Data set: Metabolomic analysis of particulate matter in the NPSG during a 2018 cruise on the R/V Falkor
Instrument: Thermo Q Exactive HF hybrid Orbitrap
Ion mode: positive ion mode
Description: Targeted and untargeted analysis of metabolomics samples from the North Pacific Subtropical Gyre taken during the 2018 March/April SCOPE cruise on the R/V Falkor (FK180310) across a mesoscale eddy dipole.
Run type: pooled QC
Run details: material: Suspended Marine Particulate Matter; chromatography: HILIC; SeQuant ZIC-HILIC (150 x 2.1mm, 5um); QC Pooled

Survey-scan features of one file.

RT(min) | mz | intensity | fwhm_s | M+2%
2.73 | 173.117 | 4.8e4 | 15 | -
2.77 | 148.097 | 5.4e4 | 8 | -
2.77 | 494.297 | 5.2e4 | 11 | -
2.78 | 228.131 | 6.1e4 | 21 | -
2.81 | 396.223 | 6.5e4 | 21 | -
2.81 | 339.180 | 5.9e4 | 8 | -
2.84 | 381.189 | 5.7e4 | 22 | -
2.84 | 278.211 | 5.7e4 | 13 | -
2.86 | 188.128 | 2.4e5 | 377 | -
2.86 | 365.237 | 6.1e4 | 51 | -
2.86 | 96.045 | 5.2e4 | 8 | -
2.87 | 150.091 | 1.6e5 | 428 | -
2.87 | 424.255 | 6.9e4 | 97 | -
2.87 | 256.155 | 5.4e4 | 16 | -
2.89 | 91.030 | 1.0e5 | 457 | -
2.89 | 142.123 | 9.0e4 | 75 | -
2.89 | 124.112 | 7.3e4 | 50 | -
2.89 | 289.165 | 6.8e4 | 49 | -
2.89 | 216.123 | 5.9e4 | 28 | -
2.89 | 294.155 | 5.8e4 | 10 | -
2.90 | 252.109 | 1.6e5 | 19 | -
2.90 | 343.174 | 1.2e5 | 385 | -
2.90 | 346.186 | 9.6e4 | 428 | -
2.90 | 136.062 | 8.6e4 | 17 | -
2.90 | 167.118 | 6.2e4 | 50 | -
2.90 | 202.108 | 6.1e4 | 16 | -
2.90 | 309.168 | 5.8e4 | 7 | -
2.90 | 96.089 | 4.9e4 | 11 | -
2.92 | 355.174 | 6.5e4 | 17 | -
2.92 | 330.227 | 6.1e4 | 7 | -
2.92 | 149.082 | 5.2e4 | 16 | -
2.92 | 323.147 | 5.2e4 | 23 | -
2.95 | 448.291 | 5.8e4 | 26 | -
2.96 | 327.179 | 1.3e5 | 385 | -
2.96 | 103.087 | 8.3e4 | 23 | -
2.96 | 385.221 | 7.1e4 | 33 | -
2.96 | 139.086 | 6.9e4 | 16 | -
2.96 | 281.175 | 6.7e4 | 22 | -
2.96 | 340.882 | 6.5e4 | 9 | -
2.96 | 410.275 | 6.4e4 | 65 | -
2.96 | 243.159 | 6.3e4 | 12 | -
2.96 | 87.056 | 6.2e4 | 17 | -
2.96 | 309.131 | 6.0e4 | 16 | -
2.96 | 188.942 | 5.9e4 | 29 | -
2.96 | 367.173 | 5.6e4 | 16 | -
2.96 | 476.286 | 5.2e4 | 10 | -
2.96 | 256.154 | 5.2e4 | 8 | -
2.98 | 444.868 | 5.3e4 | 10 | -
2.99 | 103.956 | 9.7e4 | 304 | -
2.99 | 128.071 | 7.9e4 | 228 | -
2.99 | 339.180 | 6.4e4 | 9 | -
2.99 | 119.090 | 6.0e4 | 20 | -
2.99 | 345.191 | 5.9e4 | 18 | -
2.99 | 357.968 | 5.5e4 | 12 | -
3.01 | 362.254 | 5.8e4 | 38 | -
3.01 | 307.195 | 5.8e4 | 21 | -
3.01 | 294.155 | 4.9e4 | 4 | -
3.02 | 237.911 | 1.7e5 | 29 | -
3.02 | 221.117 | 6.9e4 | 60 | -
3.02 | 122.105 | 6.7e4 | 9 | -
3.02 | 321.211 | 6.5e4 | 59 | -
3.02 | 243.207 | 5.9e4 | 33 | -
3.02 | 290.269 | 5.0e4 | 7 | -
3.04 | 442.869 | 6.0e4 | 8 | -
3.04 | 140.071 | 5.5e4 | 13 | -
3.04 | 425.215 | 5.3e4 | 10 | -
3.06 | 222.149 | 7.0e4 | 173 | -
3.07 | 411.989 | 9.3e4 | 185 | -
3.07 | 235.133 | 5.6e4 | 17 | -
3.07 | 111.067 | 5.2e4 | 5 | -
3.09 | 147.984 | 9.8e4 | 170 | -
3.09 | 140.079 | 5.3e4 | 13 | -
3.09 | 330.228 | 5.0e4 | 13 | -
3.10 | 363.221 | 6.9e4 | 31 | -
3.12 | 172.087 | 1.2e5 | 16 | -
3.12 | 93.045 | 8.0e4 | 26 | -
3.12 | 354.941 | 6.4e4 | 19 | -
3.12 | 373.094 | 5.8e4 | 11 | -
3.13 | 116.071 | 1.5e5 | 27 | -
3.13 | 147.081 | 5.1e4 | 7 | -
3.15 | 125.079 | 6.6e4 | 23 | -
3.15 | 149.014 | 6.0e4 | 50 | -
3.15 | 147.092 | 5.3e4 | 17 | -
3.16 | 315.143 | 5.8e4 | 19 | -
3.16 | 218.103 | 5.0e4 | 15 | -
3.18 | 172.091 | 7.7e4 | 13 | -
3.18 | 73.532 | 6.5e4 | 6 | -
3.18 | 173.117 | 6.2e4 | 6 | -
3.18 | 137.107 | 6.1e4 | 37 | -
3.18 | 294.155 | 5.5e4 | 6 | -
3.18 | 221.154 | 5.4e4 | 5 | -
3.18 | 265.143 | 5.1e4 | 8 | -
3.19 | 112.051 | 6.0e4 | 14 | -
3.21 | 273.095 | 5.6e4 | 16 | -
3.21 | 87.056 | 4.6e4 | 10 | -
3.22 | 259.118 | 4.8e4 | 8 | -
3.24 | 154.080 | 6.4e4 | 10 | -
3.24 | 396.223 | 6.1e4 | 22 | -
3.24 | 476.285 | 5.0e4 | 5 | -
3.24 | 164.107 | 4.7e4 | 5 | -
3.25 | 228.131 | 5.6e4 | 13 | -
3.25 | 357.152 | 5.5e4 | 5 | -
3.25 | 383.153 | 5.4e4 | 7 | -
3.25 | 128.107 | 5.3e4 | 5 | -
3.28 | 139.086 | 5.6e4 | 20 | -
3.28 | 367.173 | 5.0e4 | 8 | -
3.34 | 247.167 | 8.1e4 | 162 | -
3.34 | 332.243 | 6.4e4 | 18 | -
3.34 | 315.301 | 5.4e4 | 6 | -
3.34 | 184.105 | 5.1e4 | 16 | -
3.36 | 175.112 | 7.5e4 | 354 | -
3.36 | 119.090 | 4.9e4 | 7 | -
3.36 | 184.097 | 4.9e4 | 10 | -
3.36 | 420.223 | 4.6e4 | 11 | -
3.38 | 165.128 | 8.7e4 | 467 | -
3.38 | 105.045 | 5.9e4 | 28 | -
3.38 | 173.117 | 5.6e4 | 18 | -
3.38 | 128.107 | 5.0e4 | 6 | -
3.39 | 256.155 | 5.1e4 | 16 | -
3.42 | 181.127 | 2.2e5 | 22 | -
3.42 | 322.222 | 7.2e4 | 75 | -
3.42 | 221.154 | 5.0e4 | 10 | -
3.44 | 243.207 | 5.3e4 | 16 | -
3.45 | 239.089 | 5.4e4 | 9 | -
3.45 | 142.123 | 5.1e4 | 7 | -
3.47 | 164.101 | 8.1e4 | 21 | -
3.47 | 147.080 | 5.7e4 | 9 | -
3.48 | 221.117 | 6.1e4 | 55 | -
3.50 | 151.123 | 1.8e5 | 484 | -
3.50 | 228.131 | 7.1e4 | 26 | -
3.50 | 198.113 | 6.4e4 | 140 | -
3.50 | 309.131 | 5.8e4 | 22 | -
3.50 | 259.118 | 5.8e4 | 22 | -
3.50 | 281.174 | 5.3e4 | 10 | -
3.50 | 161.133 | 5.1e4 | 10 | -
3.50 | 127.112 | 4.8e4 | 6 | -
3.50 | 466.266 | 4.6e4 | 12 | -
3.51 | 343.212 | 6.5e4 | 9 | -
3.51 | 126.092 | 5.1e4 | 8 | -
3.51 | 161.999 | 5.1e4 | 9 | -
3.51 | 448.291 | 4.6e4 | 13 | -
3.53 | 230.175 | 6.0e4 | 19 | -
3.53 | 111.067 | 5.8e4 | 9 | -
3.53 | 362.181 | 5.5e4 | 6 | -
3.54 | 273.088 | 1.4e5 | 20 | -
3.54 | 357.153 | 4.7e4 | 7 | -
3.56 | 227.091 | 5.5e4 | 8 | -
3.56 | 142.123 | 4.9e4 | 6 | -
3.57 | 381.189 | 5.3e4 | 6 | -
3.59 | 358.880 | 6.2e4 | 8 | -
3.59 | 315.301 | 5.4e4 | 17 | -
3.59 | 164.107 | 5.0e4 | 9 | -
3.59 | 119.069 | 4.7e4 | 16 | -
3.60 | 321.211 | 6.1e4 | 36 | -
3.62 | 274.165 | 2.3e5 | 449 | -
3.62 | 89.072 | 2.3e5 | 4 | -
3.62 | 113.071 | 2.3e5 | 7 | -
3.62 | 115.087 | 2.2e5 | 5 | -
3.62 | 95.061 | 2.0e5 | 449 | -
3.62 | 122.072 | 1.7e5 | 4 | -
3.62 | 341.158 | 1.7e5 | 251 | -
3.62 | 313.163 | 1.7e5 | 392 | -
3.62 | 166.098 | 1.5e5 | 101 | -
3.62 | 267.159 | 1.5e5 | 457 | -
3.62 | 117.103 | 1.3e5 | 40 | -
3.62 | 152.082 | 1.3e5 | 39 | -
3.62 | 274.274 | 1.2e5 | 264 | -
3.62 | 239.164 | 1.0e5 | 473 | -
3.62 | 103.051 | 1.0e5 | 41 | -
3.62 | 161.096 | 9.1e4 | 478 | -
3.62 | 112.051 | 9.0e4 | 25 | -
3.62 | 139.086 | 8.8e4 | 15 | -
3.62 | 367.173 | 8.5e4 | 29 | -
3.62 | 295.190 | 8.0e4 | 203 | -
3.62 | 191.107 | 7.8e4 | 224 | -
3.62 | 244.191 | 7.3e4 | 102 | -
3.62 | 149.082 | 7.3e4 | 5 | -
3.62 | 397.184 | 7.1e4 | 15 | -
3.62 | 330.228 | 6.4e4 | 17 | -
3.62 | 188.942 | 6.2e4 | 8 | -
3.62 | 309.168 | 6.2e4 | 16 | -
3.62 | 339.179 | 6.1e4 | 32 | -
3.62 | 161.999 | 5.8e4 | 9 | -
3.62 | 391.284 | 5.8e4 | 12 | -
3.68 | 251.985 | 5.1e4 | 8 | -
3.70 | 213.149 | 1.5e5 | 476 | -
3.70 | 243.159 | 7.3e4 | 118 | -
3.70 | 221.154 | 6.2e4 | 9 | -
3.70 | 235.133 | 5.4e4 | 8 | -
3.70 | 127.112 | 5.3e4 | 5 | -
3.70 | 265.143 | 5.3e4 | 7 | -
3.71 | 410.275 | 6.0e4 | 13 | -
3.73 | 118.123 | 5.1e4 | 6 | -
3.74 | 288.217 | 6.6e4 | 18 | -
3.74 | 184.097 | 6.1e4 | 26 | -
3.74 | 141.055 | 5.9e4 | 5 | -
3.76 | 147.092 | 6.1e4 | 26 | -
3.77 | 278.196 | 6.4e4 | 78 | -
3.77 | 164.107 | 5.6e4 | 32 | -
3.77 | 462.270 | 5.4e4 | 13 | -
